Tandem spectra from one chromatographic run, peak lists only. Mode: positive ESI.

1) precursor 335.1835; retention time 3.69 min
mz,intensity
335.180,100
333.170,29
333.138,30
322.697,36
317.133,25
305.092,33
282.960,41
279.110,27
273.028,45
271.157,29
269.135,40
268.036,34
265.157,29
265.074,33
258.087,34
224.003,28
215.179,33
155.104,28
152.989,32
138.099,37
131.069,41
111.103,26

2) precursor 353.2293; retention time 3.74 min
mz,intensity
353.227,100
351.224,16
351.177,41
338.225,13
337.950,14
337.153,9
318.797,9
312.721,11
278.694,10
271.209,13
248.117,13
237.106,10
232.288,10
203.140,10
197.137,10
197.047,8
193.128,12
184.776,9
181.069,8
171.845,10
157.925,10
157.053,9

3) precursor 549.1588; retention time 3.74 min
mz,intensity
549.156,100
520.890,9
520.177,12
513.314,11
504.196,12
437.171,10
420.924,10
407.179,12
401.094,12
338.104,17
337.108,23
269.129,12
267.163,19
266.091,10
233.071,13
225.143,10
200.956,10
199.134,11
191.007,12
184.011,9
181.054,12
159.082,13

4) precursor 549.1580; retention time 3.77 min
mz,intensity
549.155,93
546.192,21
500.908,23
478.682,31
453.653,28
444.161,29
438.141,23
402.714,21
391.167,28
339.106,39
338.105,42
337.156,26
337.105,100
295.042,23
291.035,26
278.017,22
265.020,24
234.081,31
233.077,31
181.053,24
179.039,31
98.958,26

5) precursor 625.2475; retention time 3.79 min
mz,intensity
523.141,31
510.117,32
423.136,31
414.254,29
413.052,31
407.167,32
385.120,32
357.221,36
344.117,32
343.102,48
325.200,38
266.146,36
265.145,29
234.084,29
233.078,98
225.092,29
209.017,31
199.058,32
193.103,37
182.056,36
181.052,100
103.951,30

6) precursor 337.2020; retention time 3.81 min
mz,intensity
337.202,100
335.229,51
335.177,42
326.012,39
304.306,39
301.732,38
283.174,32
279.226,32
275.190,43
251.088,54
230.076,43
207.059,46
193.147,36
193.061,33
177.082,35
167.106,46
161.008,45
160.990,47
147.981,49
146.070,32
133.981,37
118.986,53

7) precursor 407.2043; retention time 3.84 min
mz,intensity
405.258,63
405.177,100
384.062,52
378.137,67
365.180,68
361.171,51
350.084,59
339.720,49
293.182,54
289.144,49
268.130,49
250.108,54
247.136,53
235.081,59
233.070,54
231.028,59
214.919,49
210.946,51
210.057,65
203.106,60
186.049,69
146.877,48

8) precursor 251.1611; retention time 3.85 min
mz,intensity
251.162,100
249.148,26
247.067,14
245.048,16
233.008,9
229.069,15
228.031,9
225.122,11
215.103,8
204.083,14
200.051,13
197.137,19
193.972,3
192.978,6
191.139,14
161.097,12
131.051,17
117.068,16
115.962,19
108.072,10
96.123,12

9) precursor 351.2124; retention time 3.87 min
mz,intensity
351.216,100
349.663,8
349.196,15
349.167,11
349.082,7
328.114,7
326.088,7
323.964,9
315.190,7
313.144,7
272.131,8
271.101,7
269.769,7
266.204,8
261.034,8
251.009,7
249.907,7
202.074,7
180.079,7
124.052,7
115.055,9
107.048,7

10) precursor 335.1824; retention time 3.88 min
mz,intensity
335.181,100
333.171,22
333.112,19
319.295,19
317.157,23
303.980,28
275.114,24
251.063,30
247.171,21
243.132,19
237.124,25
227.203,39
182.193,19
168.075,18
165.093,20
164.919,23
143.112,33
143.017,26
141.060,19
132.917,9
123.041,27

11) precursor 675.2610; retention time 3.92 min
mz,intensity
599.351,25
595.280,22
543.497,23
532.418,31
519.633,36
519.202,23
465.287,24
446.668,23
341.236,24
337.112,23
335.191,25
331.103,22
319.184,27
313.087,29
285.113,22
242.087,22
195.096,22
182.050,23
181.054,88
170.057,26
151.041,100
105.072,34

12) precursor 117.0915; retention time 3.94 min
mz,intensity
117.093,100
116.982,31
116.088,26
116.069,34

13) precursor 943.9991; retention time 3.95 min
mz,intensity
867.377,48
800.438,46
766.435,48
728.183,100
718.254,47
711.194,47
709.236,69
633.218,53
553.195,55
421.206,53
402.059,52
383.076,51
340.028,46
326.098,55
273.137,73
267.170,60
207.062,48
185.816,63
179.074,47
168.075,47
167.073,46
119.049,51

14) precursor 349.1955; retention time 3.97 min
mz,intensity
349.194,100
347.191,52
347.134,88
333.193,48
327.174,66
316.165,52
316.095,28
293.137,43
285.265,45
249.837,30
241.094,44
236.120,50
235.090,66
223.048,60
215.129,39
189.042,28
149.891,43
141.126,39
123.041,33
119.047,44
100.947,39
93.950,54

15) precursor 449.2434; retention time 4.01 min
mz,intensity
447.239,68
447.197,57
429.215,100
425.186,71
381.232,80
378.090,75
349.164,62
348.213,63
335.178,63
325.096,57
312.158,62
251.148,55
251.119,62
249.151,71
235.108,57
225.151,80
221.155,69
219.035,71
211.065,68
207.930,63
151.109,82
127.993,75

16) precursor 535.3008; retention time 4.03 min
mz,intensity
533.287,50
511.003,51
497.190,45
493.138,47
488.187,39
443.179,43
426.122,41
419.219,58
381.185,63
371.156,59
365.119,54
362.287,41
357.658,54
349.194,100
340.130,58
337.109,50
327.091,47
285.110,67
257.141,67
252.133,55
232.073,41
214.013,74

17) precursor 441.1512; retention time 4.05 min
mz,intensity
441.154,100
439.266,45
439.229,60
439.202,45
439.062,44
438.270,39
423.165,34
406.248,35
385.229,38
353.095,44
350.154,40
348.176,44
325.211,42
317.118,36
309.046,33
269.115,54
193.083,35
189.124,41
139.076,38
132.051,40
125.096,33
119.084,34

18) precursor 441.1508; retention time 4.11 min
mz,intensity
441.151,100
439.258,15
438.236,13
435.205,15
424.226,14
422.134,16
405.238,13
399.055,12
389.727,16
386.238,14
373.273,12
362.670,17
357.094,16
351.941,13
281.132,12
275.114,13
191.067,16
167.106,13
167.068,12
161.057,14
141.091,15
91.006,15

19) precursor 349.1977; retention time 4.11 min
mz,intensity
349.197,100
347.186,19
321.108,19
315.154,13
311.248,9
297.073,15
278.143,19
272.956,14
267.193,19
261.002,13
245.125,24
228.993,10
225.134,20
222.086,4
221.132,20
199.146,16
195.102,20
157.170,20
145.109,14
110.975,20
96.086,16
90.084,28

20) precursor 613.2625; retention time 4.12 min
mz,intensity
611.389,22
611.349,33
611.267,25
599.196,22
566.785,25
503.258,22
442.145,23
441.151,100
422.097,33
404.165,34
401.157,23
391.163,23
383.123,27
373.173,35
352.161,28
299.086,31
255.103,29
212.182,22
199.033,25
183.032,22
145.097,32
135.080,27

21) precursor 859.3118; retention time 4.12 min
mz,intensity
847.313,37
756.599,39
751.767,43
746.309,34
635.389,35
606.614,43
509.093,34
463.267,40
458.013,52
441.157,100
441.120,37
419.219,35
419.126,42
410.125,39
395.097,33
388.028,38
328.205,46
264.969,36
187.071,35
151.041,34
139.112,40
110.065,33

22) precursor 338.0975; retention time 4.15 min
mz,intensity
336.176,66
335.729,70
335.182,62
323.208,85
321.161,70
319.185,56
313.059,61
292.991,54
290.116,54
264.062,75
259.233,90
227.085,100
222.074,74
221.096,82
203.100,84
185.079,59
180.911,70
171.074,79
124.045,70
121.064,75
101.875,56
95.088,56

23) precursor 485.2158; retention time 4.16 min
mz,intensity
485.213,100
483.229,43
468.052,53
437.200,40
416.140,41
414.201,41
393.118,37
373.069,34
359.139,42
351.120,33
339.353,41
282.090,38
275.114,34
243.061,32
233.068,36
231.179,37
229.054,39
204.080,43
194.907,34
186.090,32
183.102,39
173.068,34

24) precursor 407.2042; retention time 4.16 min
mz,intensity
407.203,100
405.214,87
352.075,29
347.144,33
295.199,32
293.178,25
292.916,24
292.194,25
251.139,33
238.800,31
230.046,29
173.097,24
169.013,54
167.109,27
155.071,26
154.081,32
149.136,29
138.994,31
127.078,30
109.024,27
107.046,33
101.950,28

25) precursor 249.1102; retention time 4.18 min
mz,intensity
249.108,97
246.108,50
241.125,48
238.997,34
233.126,43
231.143,48
230.212,49
227.088,54
215.091,38
208.014,36
190.949,50
184.127,45
180.031,46
176.108,40
168.054,56
166.109,66
161.091,41
153.090,41
151.070,37
137.067,53
135.051,100
105.070,38

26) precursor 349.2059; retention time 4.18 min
mz,intensity
347.177,63
347.152,73
344.749,47
340.134,88
317.100,47
306.721,84
289.137,78
289.096,82
288.176,53
265.708,12
239.040,31
227.901,80
227.100,55
227.031,65
225.139,65
225.086,69
219.136,82
207.130,78
205.013,63
172.114,100
155.041,75
105.070,96

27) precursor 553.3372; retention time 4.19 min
mz,intensity
551.306,100
550.307,38
548.157,35
547.072,33
533.275,36
495.253,32
435.221,30
381.088,33
379.249,57
363.140,30
360.222,37
353.140,32
351.217,31
335.153,45
313.105,30
287.113,31
285.090,29
265.131,31
217.140,43
149.095,32
123.050,41
120.013,39

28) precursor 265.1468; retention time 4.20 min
mz,intensity
263.154,69
263.125,100
256.118,74
249.127,43
247.164,43
247.121,66
241.035,62
228.130,53
223.072,65
216.073,71
213.841,68
209.048,71
207.102,47
197.061,48
192.105,48
183.102,56
178.988,62
167.098,48
155.064,84
151.893,53
95.082,49
94.931,49

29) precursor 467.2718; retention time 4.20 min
mz,intensity
467.265,100
465.192,21
460.658,33
449.255,28
447.283,26
427.874,22
422.862,21
415.089,22
405.149,23
383.209,23
381.885,22
367.134,22
352.176,22
351.179,22
308.837,29
305.248,23
283.167,31
235.093,22
226.108,26
225.062,28
217.145,27
203.142,21

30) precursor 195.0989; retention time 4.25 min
mz,intensity
195.099,100
193.126,26
193.088,13
178.161,4
159.120,9
148.954,10
136.070,3
135.056,15
125.027,11
95.086,10

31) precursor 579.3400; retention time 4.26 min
mz,intensity
579.341,100
577.331,96
577.262,78
563.293,39
552.663,36
533.218,37
516.141,54
480.736,48
430.980,39
430.356,36
392.139,44
368.141,38
366.185,45
366.125,43
365.142,42
364.184,47
318.172,50
315.656,42
253.145,43
191.105,50
184.071,44
161.059,52

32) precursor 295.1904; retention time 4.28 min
mz,intensity
295.189,64
293.169,91
279.156,74
247.099,72
241.156,67
237.090,76
235.115,91
234.179,72
231.134,67
230.000,64
224.883,57
219.080,71
218.070,71
210.126,74
209.121,78
201.094,93
194.069,79
182.069,64
155.103,76
144.090,71
138.142,88
115.063,100

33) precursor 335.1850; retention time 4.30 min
mz,intensity
335.181,100
333.195,15
333.170,19
333.087,13
314.691,16
314.137,21
312.154,7
305.088,17
298.220,4
293.219,12
273.110,6
267.111,10
266.074,13
264.033,8
261.185,10
225.130,16
209.155,16
200.026,11
197.128,11
193.992,10
180.018,7
107.083,11

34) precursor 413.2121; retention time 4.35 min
mz,intensity
413.217,100
411.275,19
411.177,18
396.130,23
377.236,25
361.197,21
358.177,23
336.703,22
333.254,18
328.681,23
303.103,18
301.214,18
299.196,18
286.149,22
276.138,26
236.178,20
211.175,21
211.062,18
207.076,17
191.103,18
173.073,23
157.108,22

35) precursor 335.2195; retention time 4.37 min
mz,intensity
335.216,100
333.195,15
333.139,15
319.188,20
317.205,13
305.130,26
299.207,19
295.179,19
295.127,15
286.806,21
283.764,13
277.187,22
251.119,18
247.055,20
238.087,18
235.166,14
232.868,13
181.082,12
178.996,13
137.058,21
121.062,16
114.948,18

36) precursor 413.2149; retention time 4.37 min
mz,intensity
413.218,100
411.278,23
397.173,21
395.233,25
384.086,18
379.179,22
373.068,23
360.199,19
359.180,21
345.159,18
341.247,18
285.066,19
269.184,30
244.166,24
243.095,29
235.124,23
228.136,21
222.003,28
216.990,17
195.138,18
195.024,18
163.076,18

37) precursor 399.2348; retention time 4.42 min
mz,intensity
399.236,100
397.173,22
365.229,17
363.300,19
329.226,21
327.048,17
323.147,23
291.198,18
281.208,21
263.109,24
262.212,21
261.114,18
225.148,18
195.088,21
183.102,24
171.097,28
171.066,28
165.123,24
153.085,21
144.087,18
143.067,23
139.069,24

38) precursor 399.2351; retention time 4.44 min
mz,intensity
399.236,100
397.215,25
383.279,24
383.248,28
379.276,26
363.175,29
341.880,27
330.108,26
304.682,28
293.202,27
291.196,25
289.164,28
279.226,28
275.173,28
265.186,26
209.109,26
207.059,34
149.058,23
146.104,27
146.070,26
139.074,36
99.960,24

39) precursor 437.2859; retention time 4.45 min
mz,intensity
437.283,90
435.266,100
429.956,46
418.242,46
403.245,38
400.217,50
399.863,39
389.236,33
353.114,43
352.199,38
347.742,59
314.198,30
297.124,35
293.110,62
277.181,30
249.105,36
209.166,42
208.131,33
185.087,68
181.114,36
180.077,32
163.078,34

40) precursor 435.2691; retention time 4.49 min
mz,intensity
435.268,100
433.301,29
433.256,45
433.210,60
422.199,28
417.220,35
414.274,30
401.233,34
400.225,39
399.258,33
396.205,35
392.171,28
377.197,34
357.210,29
339.224,28
331.102,38
322.196,28
315.080,35
307.188,28
291.123,30
261.108,38
191.061,40

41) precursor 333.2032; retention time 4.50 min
mz,intensity
333.205,100
331.204,41
331.160,60
331.121,49
317.143,45
317.083,67
311.069,66
309.162,48
292.201,48
282.194,43
281.078,43
253.215,53
253.120,43
167.070,53
166.048,57
149.058,41
137.051,52
128.063,42
122.038,52
121.060,51
105.031,58
80.026,87

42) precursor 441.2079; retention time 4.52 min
mz,intensity
441.210,100
439.232,19
439.187,18
438.158,11
437.288,14
421.223,15
397.225,17
355.129,12
354.072,14
343.132,17
342.193,15
328.269,11
297.189,15
291.090,13
276.079,13
261.121,12
225.926,14
221.132,14
165.100,13
107.087,11
101.053,14
95.080,13

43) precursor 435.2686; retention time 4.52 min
mz,intensity
435.273,100
433.231,33
417.257,29
414.223,38
397.221,29
383.228,36
375.174,56
357.346,29
352.217,35
305.328,34
289.130,29
282.114,32
249.152,38
241.088,29
227.151,34
209.071,37
202.057,33
163.035,29
130.082,30
125.096,36
123.045,41
107.093,32

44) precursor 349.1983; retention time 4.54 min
mz,intensity
349.200,100
347.185,9
347.074,6
342.193,8
337.116,7
333.210,13
315.140,8
297.728,7
290.947,12
286.911,9
272.768,8
261.150,10
250.155,12
223.131,10
191.061,8
184.989,11
166.972,9
157.125,8
153.087,7
153.065,12
113.008,3

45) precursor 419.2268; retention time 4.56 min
mz,intensity
417.213,58
402.224,70
401.214,100
384.180,34
383.206,86
319.124,49
302.144,30
261.105,47
245.140,41
233.105,32
231.122,48
228.127,35
227.123,45
213.928,39
213.110,31
171.108,29
137.054,31
123.039,32
111.080,39
111.024,31
99.051,31
76.960,34

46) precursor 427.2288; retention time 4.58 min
mz,intensity
427.227,100
425.272,13
411.284,16
409.065,14
408.969,14
395.256,12
394.109,12
373.215,12
354.687,12
334.058,14
331.074,12
309.124,14
252.099,14
251.167,12
229.081,13
225.113,15
199.067,13
188.097,14
182.997,13
167.070,11
143.086,13
105.044,11

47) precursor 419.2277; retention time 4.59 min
mz,intensity
417.282,56
417.225,93
402.232,56
401.216,90
384.211,55
359.188,74
326.131,55
315.791,48
301.221,48
281.209,49
279.116,48
261.118,100
238.054,49
227.127,71
217.113,79
213.114,55
209.089,60
193.947,67
184.878,52
149.063,49
119.045,64
97.931,52

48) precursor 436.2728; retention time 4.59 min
mz,intensity
433.223,80
433.165,75
415.237,75
406.264,68
389.044,90
377.210,83
356.188,69
349.068,69
317.168,76
283.134,71
262.109,66
261.126,83
257.206,68
251.041,83
229.087,81
181.002,73
171.035,95
169.052,73
157.088,81
151.038,100
123.045,68
92.126,92

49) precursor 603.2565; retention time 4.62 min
mz,intensity
583.851,19
580.202,21
543.150,17
485.241,19
483.253,16
471.149,17
465.262,17
449.103,17
448.206,18
440.737,23
383.115,16
369.847,19
366.141,31
365.189,21
365.136,100
262.117,16
261.109,65
227.058,18
215.013,23
213.161,18
153.090,17
151.036,16

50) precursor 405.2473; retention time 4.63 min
mz,intensity
405.247,7
403.209,15
403.149,8
388.238,24
387.236,100
370.234,13
369.227,27
341.196,8
296.123,7
293.144,9
281.145,7
259.156,7
246.138,7
245.139,15
229.141,7
227.126,22
218.173,7
217.147,19
198.054,7
147.080,9
125.098,11
100.046,7

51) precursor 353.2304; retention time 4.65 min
mz,intensity
353.228,100
351.200,55
322.003,12
321.654,16
317.214,13
317.161,15
311.311,15
301.169,15
293.161,18
285.181,22
277.178,12
269.076,15
263.132,18
238.063,17
211.007,12
197.993,19
197.109,12
189.160,14
168.088,13
152.163,23
144.090,15
117.103,13

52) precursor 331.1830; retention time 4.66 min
mz,intensity
331.184,70
329.186,100
329.133,52
314.267,68
311.160,53
305.008,60
297.279,52
291.256,52
263.112,57
259.086,44
254.989,51
244.157,64
198.077,49
183.913,44
179.074,43
175.072,42
167.104,51
167.075,52
149.095,47
149.061,49
144.119,49
128.079,49

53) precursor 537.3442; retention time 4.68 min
mz,intensity
537.337,76
535.315,100
535.276,45
518.980,28
518.336,28
495.178,26
481.330,23
478.287,22
431.096,29
418.136,32
395.667,30
393.122,23
383.147,25
365.135,27
336.087,24
311.129,22
306.188,22
300.155,22
297.083,21
260.086,25
161.059,27
120.081,24

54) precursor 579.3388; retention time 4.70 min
mz,intensity
579.340,100
577.331,64
573.290,42
534.336,50
472.299,44
466.232,47
461.269,53
437.125,72
424.140,41
402.191,54
397.209,42
395.220,43
379.214,43
335.172,46
298.213,46
294.181,49
293.172,43
274.115,41
261.111,43
227.058,44
220.083,57
165.095,40

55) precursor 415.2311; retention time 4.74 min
mz,intensity
415.227,100
413.280,48
401.194,19
399.211,17
397.245,16
379.284,16
359.191,17
349.972,14
313.105,17
307.133,17
275.124,14
235.145,20
227.131,23
225.149,14
220.071,16
199.126,14
191.064,17
181.058,14
174.141,19
172.104,15
143.084,17
103.052,16

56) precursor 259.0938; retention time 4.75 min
mz,intensity
259.094,100
257.292,55
257.062,48
240.131,36
216.205,11
211.172,41
209.037,46
183.032,43
169.985,51
169.915,16
151.112,53
145.124,58
136.181,11
77.063,40

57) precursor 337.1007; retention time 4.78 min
mz,intensity
337.103,100
335.220,27
335.180,31
320.217,9
303.159,11
301.249,11
297.011,10
291.093,12
279.106,12
277.141,9
263.177,19
258.075,12
247.998,15
240.094,12
237.075,10
226.941,14
203.097,12
172.964,17
167.106,14
140.984,14
135.027,17
106.134,14

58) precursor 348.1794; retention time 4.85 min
mz,intensity
346.210,47
346.184,43
333.232,59
331.190,57
329.168,53
327.152,51
318.175,100
313.182,60
311.227,50
307.254,62
291.144,57
279.090,75
267.206,43
233.080,69
231.137,63
209.988,56
199.042,49
195.105,60
167.047,51
161.099,49
107.091,74
97.066,76

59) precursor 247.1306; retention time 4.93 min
mz,intensity
247.133,100
245.157,15
245.112,19
245.083,17
237.045,11
228.982,11
224.245,13
216.205,3
216.109,13
203.072,10
189.100,5
147.075,8
135.053,10
101.924,10
86.922,9
74.977,11

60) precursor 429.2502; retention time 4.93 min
mz,intensity
427.302,52
427.246,75
427.209,67
415.917,79
411.233,68
411.105,79
400.094,65
364.933,64
346.896,78
341.251,57
329.100,54
320.185,75
293.172,57
284.133,67
276.127,70
273.101,79
248.129,79
223.039,76
209.120,56
155.109,100
138.064,83
81.924,59

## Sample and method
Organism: Homo sapiens
Mass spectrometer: maXis
Study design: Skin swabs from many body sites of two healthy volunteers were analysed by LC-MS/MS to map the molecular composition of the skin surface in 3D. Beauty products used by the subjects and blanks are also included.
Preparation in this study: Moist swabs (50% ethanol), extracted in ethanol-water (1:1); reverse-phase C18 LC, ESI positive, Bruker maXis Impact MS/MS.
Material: skin swab
Project: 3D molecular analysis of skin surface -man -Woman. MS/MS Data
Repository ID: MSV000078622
